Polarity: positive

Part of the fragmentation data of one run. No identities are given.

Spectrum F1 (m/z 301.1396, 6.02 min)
97.1026 60
107.0657 82
136.9987 70
138.9449 73
165.1292 76
184.0145 127
195.1997 95
221.0395 89
245.1142 98
265.0220 89
282.2365 70
283.2331 76
299.1863 82
301.1357 999

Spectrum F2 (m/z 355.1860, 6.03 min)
95.0163 74
99.0432 87
117.0716 139
127.0900 136
135.0813 165
171.0854 94
182.1434 133
207.0165 74
245.2295 74
288.9862 81
313.1701 113
313.2912 78
331.3005 711
337.3219 78
347.7178 113
353.1584 84
353.2875 103
355.1871 999

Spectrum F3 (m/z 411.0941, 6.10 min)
85.0958 30
107.0509 23
171.1081 22
193.0274 23
253.0654 25
269.0281 21
293.1954 27
297.1425 29
323.0024 20
329.0595 30
359.7718 20
389.0869 21
390.0439 20
391.2907 23
395.9801 23
396.3804 34
409.1919 34
411.0952 999

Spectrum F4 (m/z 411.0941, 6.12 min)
77.0053 36
101.0543 33
137.1328 40
158.9823 32
177.1355 33
182.0695 49
243.1190 34
249.1233 37
279.1301 37
302.0637 34
303.0879 51
353.0412 34
355.3942 38
389.1989 42
395.2564 51
397.8431 37
409.0255 41
411.0964 999

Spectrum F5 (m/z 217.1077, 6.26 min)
139.0070 61
151.9361 54
173.0432 54
174.9435 82
176.9820 59
187.1079 54
199.0765 87
203.0988 98
217.1047 999

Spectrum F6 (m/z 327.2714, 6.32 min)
77.0059 214
81.0808 66
95.0156 106
96.9913 72
101.9521 103
125.1269 66
129.0569 66
184.0324 81
187.0252 94
217.1565 81
244.9221 66
265.0441 75
310.3177 139
314.1506 106
324.1848 87
325.1204 72
325.3311 85
327.2708 999

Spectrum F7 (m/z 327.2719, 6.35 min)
77.0058 282
81.0724 61
85.1021 44
95.0155 223
126.9728 55
145.0657 53
173.1009 53
211.1409 55
222.9686 39
229.2220 41
284.1835 46
286.9864 39
309.2492 39
310.3117 65
311.1465 41
311.3090 41
325.2722 88
327.2706 999

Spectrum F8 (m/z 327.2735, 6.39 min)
77.0084 238
95.0155 467
96.0174 76
97.0127 74
97.1018 39
111.1080 113
159.0893 83
170.1027 42
214.1046 39
234.8911 58
269.2292 58
280.2471 49
281.8478 62
291.0326 42
309.2104 97
310.3111 88
325.2065 67
327.2714 999

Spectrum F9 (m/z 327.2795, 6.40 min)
84.0837 252
84.9625 311
95.0137 999
97.0991 294
105.0338 260
123.1180 436
124.1209 235
154.0020 210
221.1420 311
245.1869 227
249.2666 201
259.0876 277
265.8544 235
271.0971 252
287.2068 185
310.2620 327
310.3084 193
313.7041 218

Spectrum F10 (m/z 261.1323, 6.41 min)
147.1170 58
169.0446 74
201.0662 45
237.1371 74
261.1315 999

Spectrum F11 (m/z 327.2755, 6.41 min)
77.0037 250
95.0164 112
95.0842 50
97.1026 52
113.0234 58
143.0879 140
161.0707 45
167.1779 37
188.0797 67
203.1479 67
240.9748 52
244.9598 43
271.1724 65
282.2809 39
323.2415 50
325.1454 47
325.2110 67
327.2716 999

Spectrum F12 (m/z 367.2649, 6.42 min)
93.0740 57
99.0945 59
153.0072 57
195.1473 65
212.9506 57
233.0732 59
307.1613 52
308.9661 59
312.0522 49
320.0592 77
324.9991 59
325.0572 49
345.2531 65
355.7474 57
365.1070 62
365.2020 219
365.2470 116
367.2632 999

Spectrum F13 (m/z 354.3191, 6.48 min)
95.0092 76
97.0126 55
117.0692 124
127.0065 72
147.0870 129
153.0934 65
163.1178 72
209.0732 55
253.2800 60
313.0242 62
313.1438 84
329.2858 67
331.2070 79
331.3022 999
332.3088 160
343.2089 67
352.2538 60
354.3172 449

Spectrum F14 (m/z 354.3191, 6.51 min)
75.0095 67
76.9757 60
77.0057 211
95.0173 250
121.0654 83
131.0882 104
145.1021 71
147.0802 104
149.0972 85
209.1988 86
286.1355 65
313.2960 175
331.3043 999
332.3092 238
333.3108 129
349.3106 152
350.3136 63
354.3151 471

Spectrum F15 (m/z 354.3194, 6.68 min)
75.0263 117
77.0054 93
79.0252 81
99.0630 62
121.0680 79
175.1587 79
261.2311 62
273.0613 103
275.2366 69
313.2944 228
314.2990 122
331.3062 999
332.3079 419
333.3087 67
349.3179 110
350.3193 115
352.2976 74
354.3195 386

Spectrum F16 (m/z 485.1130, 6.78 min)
89.0595 67
100.9490 86
225.0816 57
290.9094 67
297.0674 61
299.0791 64
329.7260 105
335.1929 54
393.0201 77
413.1503 156
416.0151 64
423.3753 70
425.1735 73
427.1630 77
438.1415 57
466.0328 83
483.2341 64
485.1140 999

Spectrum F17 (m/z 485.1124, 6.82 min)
117.0918 32
155.1026 21
183.1157 21
212.9510 26
225.0328 29
225.0722 35
230.0629 46
270.0481 26
286.9991 22
297.1309 24
299.0943 23
301.0626 25
358.0720 22
373.0948 24
373.2336 33
481.2786 22
483.2176 22
485.1146 999

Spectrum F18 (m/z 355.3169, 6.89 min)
77.0066 202
79.0203 64
91.0343 59
95.0163 130
111.0527 72
117.0713 83
121.0699 69
141.1618 80
295.2857 112
313.2267 61
313.2638 109
313.2953 91
331.2365 59
331.3020 999
332.3267 170
349.3121 152
353.2411 67
355.3131 354

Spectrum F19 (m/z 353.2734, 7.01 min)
77.0055 93
89.0409 81
95.0181 103
97.0983 93
117.0711 112
131.0896 208
147.0843 127
149.1003 134
159.1182 66
298.1637 66
313.2937 364
314.3012 112
317.1389 78
331.3012 999
331.3597 66
332.3056 100
350.3082 76
353.2758 115

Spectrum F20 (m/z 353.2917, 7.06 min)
85.0977 82
95.0167 264
113.0803 77
129.0695 70
135.0938 80
147.0842 133
161.0975 58
165.0887 58
211.0938 73
237.1070 65
245.1238 53
304.2683 56
309.2616 80
313.2867 377
331.3010 999
331.3444 85
332.3057 92
351.2027 99

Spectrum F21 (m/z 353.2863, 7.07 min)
77.0037 97
79.0555 47
95.0148 152
97.0989 105
113.0742 51
117.0730 58
131.0905 91
132.0889 51
135.0827 62
147.0771 43
238.1207 42
311.2807 53
313.2947 231
315.3069 44
331.3015 999
332.3087 165
349.3115 55
351.2144 72

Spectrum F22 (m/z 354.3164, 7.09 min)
77.0036 118
99.1198 50
111.1174 50
113.0680 111
117.0759 59
118.0745 68
130.0733 46
135.0813 52
147.0823 118
295.2748 57
313.2975 250
314.2996 88
329.2494 63
331.3005 999
332.3052 229
348.3860 46
352.2520 77
354.3184 520

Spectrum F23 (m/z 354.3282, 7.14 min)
75.0270 119
77.0058 93
79.0221 57
96.0924 66
105.0718 60
117.0706 157
131.0893 199
141.1104 53
148.0893 53
149.0943 104
153.0946 64
205.1913 57
313.2926 260
314.2929 146
331.3018 999
332.3073 313
335.2726 88
349.3088 68

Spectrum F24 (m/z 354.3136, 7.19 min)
77.0036 41
95.0176 110
99.0546 36
99.0715 36
131.0995 39
149.0981 39
205.2004 42
282.2811 38
294.2346 56
298.0867 50
313.2901 175
331.3047 999
332.3050 142
333.2985 53
338.3490 42
349.3122 103
350.3141 151
352.2100 48

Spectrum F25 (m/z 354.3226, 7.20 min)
75.0254 189
77.0069 182
95.0154 176
96.9800 78
103.0571 197
117.0749 143
131.0910 125
147.0821 197
149.0998 78
153.1611 78
293.2879 83
295.2909 91
313.2959 314
314.2991 93
331.3007 999
332.3040 342
349.3257 101
354.3195 649

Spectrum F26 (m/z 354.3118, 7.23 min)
75.0264 106
77.0038 112
95.0171 67
100.0603 61
121.0699 50
131.0869 114
141.1044 60
145.1057 50
147.0824 83
212.2432 48
282.2058 42
295.2845 74
313.2904 128
331.3033 999
332.3008 213
333.2887 96
337.2592 45
349.3071 44

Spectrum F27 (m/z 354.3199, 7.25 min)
77.0077 162
93.0318 78
95.0144 146
97.0116 52
129.0752 88
131.0858 102
135.0832 175
147.0855 58
147.0991 58
195.1209 56
295.2845 80
313.2944 407
314.2927 124
315.2922 54
331.3014 999
332.3078 303
349.3079 189
354.3219 828

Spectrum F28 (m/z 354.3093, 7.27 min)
77.0054 170
79.0191 61
95.0141 106
99.0600 71
107.0524 100
117.0716 231
121.0661 100
129.0858 67
131.0878 161
163.1188 63
200.1321 71
251.2811 96
313.2909 462
314.2937 204
331.3029 999
332.3071 325
349.3061 184
350.3222 82

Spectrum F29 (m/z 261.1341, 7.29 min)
203.0819 54
245.0776 79
261.1307 999

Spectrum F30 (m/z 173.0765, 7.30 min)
151.9191 55
173.0782 999

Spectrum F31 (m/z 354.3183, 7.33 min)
75.0259 230
77.0045 81
95.0173 199
97.1062 76
101.0421 91
109.0920 76
117.0672 121
131.0879 245
135.0846 81
145.1025 111
147.0834 111
212.9131 78
313.2918 681
314.2870 81
331.3030 999
332.3048 439
333.8487 86
354.3168 318

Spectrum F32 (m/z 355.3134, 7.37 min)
75.0280 33
77.0060 90
95.0162 73
101.0418 43
117.0759 137
131.0877 71
147.0780 56
295.2794 64
301.2629 31
303.2532 31
313.2923 290
331.3048 999
332.3093 109
333.3044 49
349.3148 89
350.3165 49
353.2850 48
355.3151 108

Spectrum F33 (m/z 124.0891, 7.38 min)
80.0459 40
83.0703 66
116.9866 38
124.0855 999

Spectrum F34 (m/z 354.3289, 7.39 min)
77.0063 59
95.0161 68
101.0385 41
113.0317 45
117.0765 59
131.0893 162
133.0905 41
135.0813 44
147.0833 123
149.1004 38
295.2800 41
313.2924 176
314.2890 82
331.3016 999
332.3060 276
349.3220 42
349.7187 53
352.2148 64

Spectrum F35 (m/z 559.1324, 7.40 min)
175.0992 51
186.0802 49
223.0705 42
224.0555 49
225.0624 43
269.1962 76
284.9929 62
286.0089 47
301.0588 42
357.0624 65
372.1059 71
374.0980 49
407.2196 52
449.1335 60
507.1443 47
529.3712 52
557.3905 56
559.1320 999

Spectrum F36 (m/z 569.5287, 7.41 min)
85.1000 74
123.1153 81
124.1157 77
125.0977 84
127.0933 84
153.1038 77
179.0645 97
181.1916 71
238.1207 68
343.1067 139
357.0341 106
361.1585 100
469.7644 100
502.9674 103
508.3356 84
553.8925 71
567.4097 74
569.5281 999

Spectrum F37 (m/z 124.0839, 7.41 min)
84.0442 91
124.0863 999

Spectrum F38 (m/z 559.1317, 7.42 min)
223.0359 13
224.0647 13
224.0963 12
225.0583 33
227.0399 21
227.0669 12
297.0811 12
300.0601 20
301.0606 22
357.0715 31
358.0712 19
371.1041 27
372.1020 24
373.1031 43
374.1009 12
375.0881 20
518.4218 13
559.1312 999

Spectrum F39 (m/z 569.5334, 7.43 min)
80.9481 58
125.0948 37
139.1485 54
207.0534 40
272.1237 54
275.2352 42
289.9182 46
313.2938 44
317.2556 60
318.2544 79
331.2995 62
447.1517 50
469.3581 50
531.3942 42
532.3116 42
552.5143 65
566.1285 73
569.5327 999

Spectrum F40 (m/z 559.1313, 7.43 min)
96.0473 10
207.0309 21
209.0327 15
223.0580 18
225.0522 46
284.9928 19
286.0048 17
299.1986 14
355.0758 12
357.0651 19
361.0147 11
371.1038 20
372.1069 21
373.0955 53
374.1087 22
506.3226 10
557.3571 11
559.1323 999

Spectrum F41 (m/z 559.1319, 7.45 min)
142.9369 15
181.1257 16
223.0641 29
225.0422 18
225.0611 52
226.0468 28
280.1756 18
298.0836 17
326.1654 16
356.0706 24
357.0711 23
372.1013 16
373.0946 62
515.4236 16
556.2003 16
556.6633 15
557.1845 28
559.1296 999

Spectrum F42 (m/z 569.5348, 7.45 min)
93.0348 54
117.0697 51
129.0762 69
143.0872 47
181.0838 38
189.0886 45
210.0886 60
317.2493 105
331.2874 45
349.3129 47
371.3255 49
383.2030 38
455.1769 38
457.0206 38
506.2574 42
509.2022 45
567.5392 40
569.5354 999

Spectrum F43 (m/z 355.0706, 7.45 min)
75.0255 139
77.0055 139
93.0287 163
94.9993 83
99.0629 112
107.0495 94
129.0716 91
217.1518 80
261.2158 72
261.2372 91
313.2172 72
313.2926 260
331.3003 999
331.7055 126
331.7703 78
333.2829 102
333.3106 99
349.3189 265

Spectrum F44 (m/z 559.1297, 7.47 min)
183.0604 50
195.1022 58
223.9609 41
224.0951 45
226.0448 41
241.1466 50
269.0008 43
283.0451 39
285.0101 39
299.0629 72
305.0179 52
357.0956 39
373.0909 41
389.2283 39
459.3390 43
516.2239 39
518.9897 39
559.1312 999

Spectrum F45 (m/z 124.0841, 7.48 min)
112.0264 85
124.0870 999

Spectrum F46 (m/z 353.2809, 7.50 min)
75.0243 112
89.0628 82
95.0151 168
97.1045 79
99.0643 92
101.0449 85
112.0644 85
114.0814 82
117.0719 355
131.0876 69
139.1544 102
147.0858 102
147.1183 72
212.1429 82
313.2834 95
331.3022 999
332.3039 237
351.2147 191

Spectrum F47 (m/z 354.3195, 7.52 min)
75.0276 84
77.0055 95
89.0435 109
99.0606 88
113.0219 86
113.0805 116
117.0736 138
131.0870 127
150.0793 72
159.0969 84
167.9991 84
218.0349 70
313.2958 467
314.3064 168
331.3026 999
332.3056 267
349.3169 104
354.3214 410

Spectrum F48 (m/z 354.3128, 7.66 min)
99.0564 63
117.0759 89
131.0899 83
135.0884 56
147.0811 94
149.0995 65
155.1259 65
165.0247 74
165.9302 69
248.2138 69
313.2991 282
314.2924 58
331.3021 999
332.3037 232
333.2878 63
349.3114 165
351.1974 67
354.3166 420

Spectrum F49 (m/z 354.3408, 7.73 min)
75.0287 47
77.0043 73
95.0135 131
117.0703 99
132.0864 57
135.0843 49
147.0824 55
216.1892 34
295.2767 39
296.2425 32
313.2893 178
314.2932 86
331.3030 999
332.3051 198
333.3091 51
349.3176 150
350.3299 33
352.2181 52

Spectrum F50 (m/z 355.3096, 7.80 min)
75.0251 95
81.0720 38
95.0173 78
97.0470 32
111.1200 57
113.0760 49
131.0882 37
147.0839 46
148.0878 49
149.0871 86
283.1161 35
313.2885 251
314.2927 38
315.2995 52
331.3026 999
332.3060 244
349.3127 172
350.3078 70

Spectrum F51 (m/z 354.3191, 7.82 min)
77.0074 103
81.0734 62
95.0168 57
99.0633 50
113.0796 93
117.0696 153
121.0681 46
131.0876 106
135.0826 54
147.0831 86
167.1713 44
313.2918 303
314.2927 61
331.3018 999
332.3103 178
349.3141 140
350.3181 158
354.3188 422

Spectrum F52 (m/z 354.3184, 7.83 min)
77.0038 105
95.0168 206
95.0861 39
99.0625 139
101.0379 67
114.0868 55
121.0670 48
129.0762 65
131.0863 80
163.1157 41
295.1909 38
313.2906 159
314.2917 44
331.3027 999
332.3056 259
349.3115 117
350.3034 39
354.3179 560

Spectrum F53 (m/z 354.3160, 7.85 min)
77.0064 84
85.0943 31
93.0362 38
95.0162 105
117.0711 67
129.0771 44
225.2071 27
313.2653 38
313.2917 235
315.2974 39
329.2979 38
331.3034 999
332.3029 134
332.3368 37
333.3153 48
349.3044 31
350.3133 40
354.3196 314

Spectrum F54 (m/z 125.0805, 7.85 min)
83.0612 193
97.0813 253
108.0474 108
115.9679 132
116.9689 114
125.0805 999

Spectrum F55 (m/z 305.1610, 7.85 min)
107.0699 77
121.0326 102
136.0888 97
199.1623 68
241.1583 65
264.1301 46
305.1581 999

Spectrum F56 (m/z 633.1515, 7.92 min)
157.1006 39
170.1872 49
223.9079 42
232.9830 65
287.0106 74
300.0661 63
301.0562 84
352.0677 44
356.0786 84
357.0742 102
372.0932 79
373.0958 97
374.0931 40
414.8829 47
450.1241 47
625.2155 42
631.3553 46
633.1539 999

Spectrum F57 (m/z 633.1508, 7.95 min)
223.0622 36
224.0553 17
225.0664 30
226.0421 18
227.0393 18
286.0103 33
299.0566 29
355.0633 25
355.0929 18
357.0701 24
371.0992 52
372.1029 37
373.0991 49
374.1036 18
375.0900 19
446.1195 17
447.1169 50
633.1492 999

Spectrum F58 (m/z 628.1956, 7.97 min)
223.0636 462
224.0681 103
225.0431 331
267.0013 116
281.0519 177
285.0089 113
286.0106 98
297.0840 166
299.0618 309
355.0692 380
356.0688 215
357.0653 106
371.1035 999
372.1028 262
373.0914 194
445.1167 406
446.1166 92
625.0399 138

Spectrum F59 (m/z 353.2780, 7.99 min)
75.0273 70
77.0078 74
91.0605 70
99.0619 81
117.0729 206
131.0885 76
145.1009 60
147.0743 72
290.1736 62
295.2787 149
313.2908 559
331.3024 999
332.3082 368
349.3078 174
351.1780 87
351.2111 60
351.3218 62
353.2753 64

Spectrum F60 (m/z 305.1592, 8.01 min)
137.0944 43
256.9988 34
267.1771 36
267.9078 58
303.0865 45
303.1487 60
305.1577 999
